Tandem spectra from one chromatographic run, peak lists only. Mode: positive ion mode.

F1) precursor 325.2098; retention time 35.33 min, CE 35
212.126 3
213.089 3
268.191 46
269.174 100
307.213 3

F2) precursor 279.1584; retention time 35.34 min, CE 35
148.957 37
166.886 25
204.967 100
237.063 6
237.998 19
243.253 4
251.199 2
260.928 9

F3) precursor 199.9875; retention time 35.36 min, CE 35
158.867 100

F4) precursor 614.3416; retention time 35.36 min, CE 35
317.950 10
367.155 10
425.921 8
461.511 27
501.211 18
505.322 10
520.823 10
540.162 14
555.043 7
561.181 15
568.053 12
571.960 7
573.840 11
590.814 10
596.725 100
597.474 31

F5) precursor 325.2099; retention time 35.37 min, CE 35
212.223 2
213.121 4
268.146 43
269.266 100

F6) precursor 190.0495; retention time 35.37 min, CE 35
130.084 2
144.105 2
145.157 5
145.935 2
146.936 3
147.808 5
148.912 100
150.863 6
166.897 4
168.842 2
171.827 28
175.152 3

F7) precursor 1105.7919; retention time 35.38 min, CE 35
1043.965 48
1060.892 50
1087.241 100

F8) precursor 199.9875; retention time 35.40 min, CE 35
158.858 100

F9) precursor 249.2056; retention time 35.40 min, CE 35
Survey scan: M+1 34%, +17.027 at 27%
100.935 5
114.890 28
116.942 11
172.969 100
175.031 9
193.085 4
203.036 5
208.120 5
221.015 3
231.165 11

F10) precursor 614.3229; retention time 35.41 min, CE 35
308.869 16
349.143 92
358.337 25
470.064 79
470.856 15
472.068 8
498.068 76
530.785 19
551.449 20
558.054 30
559.125 34
567.982 62
568.982 56
577.375 29
578.077 60
595.738 66
596.388 100
597.490 63

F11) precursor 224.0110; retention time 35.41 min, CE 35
145.110 3
149.024 2
151.977 9
152.965 12
176.979 5
179.028 2
179.947 4
182.220 5
182.854 100
192.906 2
195.953 4
200.780 5
205.045 6
206.162 9
207.196 19
208.234 11

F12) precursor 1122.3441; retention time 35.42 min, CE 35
567.146 10
645.972 3
679.310 3
716.285 2
746.150 3
766.206 9
767.331 3
778.160 15
779.119 8
858.978 2
870.157 4
878.200 21
890.028 21
891.153 4
897.755 3
970.257 4
990.083 100
991.015 29
991.615 2

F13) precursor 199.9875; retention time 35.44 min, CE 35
158.862 100

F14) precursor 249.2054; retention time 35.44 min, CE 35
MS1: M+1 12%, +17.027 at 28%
100.985 7
114.869 34
116.973 12
132.875 2
160.965 2
173.082 100
175.093 8
191.025 3
193.125 4
203.005 4
207.982 3
231.141 13

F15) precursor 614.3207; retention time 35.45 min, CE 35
303.965 13
360.878 29
474.067 20
475.140 15
501.763 27
508.057 13
515.276 27
517.101 32
518.151 19
532.216 67
534.002 75
558.207 48
567.807 100
571.107 43
572.443 83
578.080 40
587.787 40
596.202 83

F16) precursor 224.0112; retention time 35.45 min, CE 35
152.110 3
153.123 7
154.001 4
178.161 2
180.206 4
182.964 100
196.189 4
200.983 7
205.209 4
205.981 7
207.112 24
208.108 11

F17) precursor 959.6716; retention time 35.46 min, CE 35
619.370 83
768.899 48
879.491 18
912.856 22
921.533 88
924.602 16
941.560 100
942.523 42
943.807 30

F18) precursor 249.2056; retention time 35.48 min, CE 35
101.004 3
114.947 35
117.013 19
172.977 100
192.968 4
203.043 3
204.890 2
208.038 5
230.977 12

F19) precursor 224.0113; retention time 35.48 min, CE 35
136.947 3
152.102 7
153.075 8
178.175 4
179.095 3
180.059 3
181.234 3
182.866 100
195.923 4
200.993 3
205.063 4
206.019 7
207.127 16
208.018 9
208.758 3

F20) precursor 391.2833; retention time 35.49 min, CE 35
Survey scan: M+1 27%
148.955 100
150.059 27
166.982 14
249.017 7
260.141 10
260.951 10
261.768 4
275.091 3
280.221 12
304.838 7
310.797 3
316.358 5
329.192 2
346.961 11
350.944 14
368.837 4
373.698 8
374.680 12
382.688 4

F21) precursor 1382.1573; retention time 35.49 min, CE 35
1317.318 100
1363.623 18
1379.400 78

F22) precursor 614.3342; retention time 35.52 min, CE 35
208.120 27
519.138 27
542.142 27
552.676 7
562.351 5
567.509 20
569.675 7
572.624 49
576.766 25
578.154 22
590.675 31
594.944 32
595.954 100
596.893 6
601.052 33

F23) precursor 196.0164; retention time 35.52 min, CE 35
110.046 6
138.092 100
139.042 18
151.058 3
151.892 6
154.958 78
161.152 3
172.908 2
178.072 10
183.782 2

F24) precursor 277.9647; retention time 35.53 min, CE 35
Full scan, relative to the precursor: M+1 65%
101.943 3
171.794 3
177.225 3
188.840 4
206.153 7
207.254 3
211.140 2
215.155 5
216.197 3
232.247 3
233.281 2
235.115 100
237.037 73
249.182 3
250.060 3
254.817 2
260.195 19

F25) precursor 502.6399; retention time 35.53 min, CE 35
177.164 6
268.304 15
336.377 16
359.051 18
371.659 22
378.406 9
428.287 26
437.798 6
438.464 7
456.027 31
456.811 46
461.047 58
461.942 8
473.991 9
475.755 10
479.861 37
480.920 85
484.154 57
485.055 50
485.737 18
487.332 9
493.471 14
494.376 100

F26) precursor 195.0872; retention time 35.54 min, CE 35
88.944 5
110.062 3
133.101 6
137.987 100
151.087 3
153.919 3
177.039 9

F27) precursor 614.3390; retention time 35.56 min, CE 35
221.200 29
369.343 31
375.299 22
390.030 20
506.844 35
508.520 15
521.754 11
528.860 100
539.332 10
558.015 47
566.924 26
567.958 14
571.529 73
572.601 75
577.983 25
579.062 13
590.428 12
595.627 95

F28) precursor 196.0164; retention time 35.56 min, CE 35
133.111 5
137.015 3
138.050 100
139.106 11
151.954 6
154.960 74
178.065 6

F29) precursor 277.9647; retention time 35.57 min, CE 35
85.061 2
135.169 3
139.078 3
172.117 4
175.194 2
177.988 6
190.897 2
192.893 3
197.929 2
206.020 4
216.910 3
231.085 5
231.954 6
235.244 100
237.022 66
254.846 5
256.972 5
259.192 11
260.018 18

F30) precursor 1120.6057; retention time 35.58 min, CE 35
766.151 46
795.271 46
990.237 100
1084.633 92
1094.166 55
1095.576 55
1104.678 81
1106.618 33

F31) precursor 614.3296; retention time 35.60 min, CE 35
357.076 28
365.802 31
393.254 19
462.987 20
538.833 13
550.741 36
560.824 11
567.913 82
568.612 13
573.106 13
577.975 28
586.694 18
587.748 34
590.622 15
594.794 21
595.682 40
596.648 86
606.383 100

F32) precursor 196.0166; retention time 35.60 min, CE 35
110.095 3
137.993 100
139.045 12
150.983 6
151.933 4
154.030 2
154.931 70
161.105 2
163.187 3
177.086 2
178.126 8
181.161 3

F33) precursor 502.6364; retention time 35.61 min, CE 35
300.877 18
356.039 25
356.805 13
394.017 10
395.358 12
412.163 16
420.727 10
421.947 30
429.376 100
439.016 15
443.698 37
449.876 11
456.219 80
457.429 17
458.542 55
460.910 54
485.343 38
486.723 9

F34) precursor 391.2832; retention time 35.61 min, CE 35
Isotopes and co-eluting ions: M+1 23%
149.008 100
150.030 68
166.956 28
167.920 5
180.053 3
207.024 3
211.118 3
279.982 29
302.960 9
310.937 3
347.137 25
351.066 17
356.811 2
362.329 16
363.927 4
364.829 2
372.418 2
375.130 8

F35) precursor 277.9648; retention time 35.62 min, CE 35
175.171 3
195.229 3
221.248 7
231.175 15
232.042 5
233.082 2
235.115 100
237.015 57
248.076 3
255.296 6
259.056 5
260.135 16
261.179 3

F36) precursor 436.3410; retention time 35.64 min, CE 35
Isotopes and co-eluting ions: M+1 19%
149.000 2
390.473 12
391.176 100
394.843 3
399.324 2
417.791 7

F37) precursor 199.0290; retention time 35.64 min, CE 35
66.915 3
68.989 15
71.983 6
78.893 6
80.940 13
82.948 22
83.993 3
84.979 3
86.027 6
92.956 12
95.082 15
97.048 24
98.080 3
100.062 8
107.031 14
108.952 2
110.938 14
114.024 7
121.033 18
124.155 4
124.990 6
128.094 6
138.166 4
139.074 3
157.930 100
163.018 4
180.192 4
181.142 5

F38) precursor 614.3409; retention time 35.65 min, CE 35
462.499 39
478.469 16
495.105 9
534.070 13
539.694 23
551.035 59
567.976 100
573.717 24
578.158 19
579.103 14
587.057 54
594.234 11
594.913 22
595.846 48
597.447 73
603.890 17

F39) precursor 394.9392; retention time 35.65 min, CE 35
151.090 17
236.997 16
240.163 10
247.296 20
249.028 8
264.311 22
265.145 13
277.897 12
280.321 17
282.114 27
283.080 9
292.954 23
311.216 35
321.052 8
324.273 10
339.187 54
345.002 8
349.139 40
352.133 18
354.202 100
357.132 14
372.000 23
376.873 88
386.273 22

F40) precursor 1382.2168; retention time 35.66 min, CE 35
1256.952 34
1356.506 100

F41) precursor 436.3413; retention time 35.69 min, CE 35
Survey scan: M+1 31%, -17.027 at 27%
391.058 100
394.881 7
415.012 2

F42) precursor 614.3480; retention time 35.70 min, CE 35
316.102 18
419.381 55
501.515 14
505.945 21
515.951 29
518.153 31
524.039 36
552.839 35
555.664 56
556.332 72
560.083 17
571.281 24
572.984 20
578.042 17
593.902 55
596.033 100
596.833 98
602.955 9

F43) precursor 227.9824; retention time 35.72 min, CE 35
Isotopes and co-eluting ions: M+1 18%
186.958 100

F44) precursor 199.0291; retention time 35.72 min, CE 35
67.083 5
68.953 12
71.023 3
71.947 4
79.035 5
81.076 13
82.994 23
83.965 3
85.070 3
86.110 5
93.061 11
94.973 11
96.055 2
96.961 26
99.964 12
107.057 15
109.014 3
110.143 2
111.087 12
114.132 8
121.003 13
125.054 6
128.121 8
142.110 2
156.051 2
157.886 100
163.144 4
181.196 5

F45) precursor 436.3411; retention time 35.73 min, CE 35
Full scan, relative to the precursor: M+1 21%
148.988 7
279.168 3
391.212 100
395.019 5
409.933 2
417.472 3
418.981 5

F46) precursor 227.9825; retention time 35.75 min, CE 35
186.914 100

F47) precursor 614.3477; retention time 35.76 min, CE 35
205.128 42
293.333 55
297.995 64
513.872 19
520.440 66
542.103 34
551.698 13
568.905 61
570.404 82
572.559 45
584.634 46
586.132 49
588.226 39
588.973 50
591.304 100
592.084 74
595.709 82
597.625 46

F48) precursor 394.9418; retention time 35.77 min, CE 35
120.953 8
134.174 6
151.010 9
161.079 9
199.093 14
264.889 20
299.293 11
311.325 23
339.182 30
349.203 9
350.013 14
354.141 54
359.017 6
367.066 7
377.027 100
377.987 17
380.365 14
382.750 5

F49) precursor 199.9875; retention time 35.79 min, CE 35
158.866 100

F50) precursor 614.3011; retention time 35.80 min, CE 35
375.217 33
540.971 100
557.676 51
570.653 84
572.605 25
578.670 12
584.912 65
595.812 40
596.953 31
599.081 62

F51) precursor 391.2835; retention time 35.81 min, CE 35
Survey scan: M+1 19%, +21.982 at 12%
149.045 100
150.007 48
166.915 16
168.075 11
278.856 13
279.881 20
289.201 2
311.156 6
319.259 3
342.947 7
345.830 2
350.944 3
355.992 3
368.785 5
374.219 8
375.300 15

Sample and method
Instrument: LTQ-FT (Thermo Fisher Scientific)
Sample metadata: blank or medium control
Study: LC-MS analysis of parsley
Accession: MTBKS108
